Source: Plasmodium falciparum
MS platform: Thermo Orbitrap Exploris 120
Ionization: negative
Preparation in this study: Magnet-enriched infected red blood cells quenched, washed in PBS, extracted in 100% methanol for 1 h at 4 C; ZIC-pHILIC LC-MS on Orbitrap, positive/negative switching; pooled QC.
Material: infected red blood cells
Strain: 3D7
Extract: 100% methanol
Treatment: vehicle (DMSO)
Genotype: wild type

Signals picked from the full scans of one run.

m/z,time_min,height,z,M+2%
683.769,12.51,1.5e5,-,-
577.803,12.51,1.4e5,-,-
829.702,12.51,1.3e5,-,-
912.017,12.51,8.1e4,-,-
290.897,12.51,7.9e4,-,-
556.310,12.51,7.9e4,-,-
588.794,12.52,5.1e5,-,-
555.808,12.52,4.8e5,-,-
988.648,12.52,3.8e5,-,-
873.700,12.52,1.5e5,-,-
969.329,12.52,1.2e5,-,-
1012.651,12.52,9.9e4,-,-
841.374,12.52,9.5e4,-,-
248.895,12.52,8.1e4,-,-
662.274,12.52,7.3e4,-,-
702.759,12.54,2.4e5,-,-
926.682,12.54,1.7e5,-,-
828.043,12.54,1.2e5,-,-
642.278,12.54,1.1e5,-,-
792.721,12.54,1.1e5,-,-
809.058,12.54,1.0e5,-,-
982.660,12.54,9.1e4,-,-
228.924,12.54,8.7e4,-,-
283.228,12.54,7.2e4,-,-
779.414,12.54,7.1e4,-,-
1033.984,12.54,6.3e4,-,-
661.772,12.55,4.5e5,-,-
482.829,12.55,3.0e5,-,-
767.735,12.55,2.5e5,-,-
947.339,12.55,1.2e5,-,-
1004.650,12.55,1.0e5,-,-
134.018,12.55,6.5e4,-,-
959.669,12.57,2.8e5,-,-
808.723,12.57,2.4e5,-,-
822.054,12.57,1.8e5,-,-
736.749,12.57,1.3e5,-,-
863.365,12.57,1.2e5,-,-
876.696,12.57,1.0e5,-,-
695.260,12.57,9.1e4,-,-
770.731,12.57,8.8e4,-,-
505.848,12.57,8.7e4,-,-
1032.646,12.57,6.6e4,-,-
715.256,12.57,6.4e4,-,-
385.870,12.57,6.3e4,-,-
747.740,12.58,5.0e5,1,-
714.754,12.58,3.6e5,-,-
362.051,12.58,2.9e5,-,-
853.705,12.58,2.8e5,-,-
738.080,12.58,1.9e5,-,-
857.376,12.58,1.9e5,-,-
680.768,12.58,1.9e5,-,-
751.411,12.58,1.7e5,-,-
914.688,12.58,1.7e5,-,-
498.819,12.58,1.2e5,-,-
182.923,12.58,1.1e5,-,-
801.224,12.58,9.5e4,-,-
884.705,12.58,8.6e4,-,-
842.713,12.58,8.2e4,-,-
831.723,12.58,6.5e4,-,-
115.004,12.60,2.8e5,-,-
906.687,12.60,2.6e5,-,-
491.027,12.60,2.0e5,-,-
879.366,12.60,1.6e5,-,-
228.924,12.60,1.2e5,-,-
773.402,12.61,2.4e5,-,-
950.009,12.61,1.5e5,-,-
963.341,12.61,1.3e5,-,-
716.090,12.61,1.3e5,-,-
725.758,12.61,1.2e5,-,-
456.938,12.61,9.7e4,-,-
915.023,12.61,7.7e4,-,-
618.973,12.61,7.2e4,-,-
447.063,12.63,4.5e5,-,-
469.045,12.63,3.4e5,-,-
820.718,12.63,2.5e5,-,-
786.733,12.63,2.1e5,-,-
998.662,12.63,1.4e5,-,-
71.014,12.63,1.4e5,-,-
979.670,12.63,1.3e5,-,-
653.796,12.63,9.0e4,-,-
879.701,12.63,8.8e4,-,-
354.859,12.63,7.3e4,-,-
513.009,12.63,6.8e4,-,-
286.890,12.64,2.6e5,-,-
220.919,12.64,9.6e4,-,-
823.410,12.64,9.2e4,-,-
384.033,12.64,7.0e4,-,-
394.852,12.64,6.8e4,-,-
738.415,12.64,6.3e4,-,-
372.141,12.66,1.8e5,-,-
180.926,12.67,3.0e5,-,-
219.562,12.67,1.3e5,-,-
124.972,12.67,8.9e4,-,-
596.991,12.67,8.4e4,-,-
844.045,12.69,2.0e5,-,-
124.002,12.69,1.3e5,-,-
661.449,12.69,8.3e4,-,-
1014.999,12.69,7.3e4,-,-
84.991,12.69,7.1e4,-,-
116.929,12.71,5.4e5,-,-
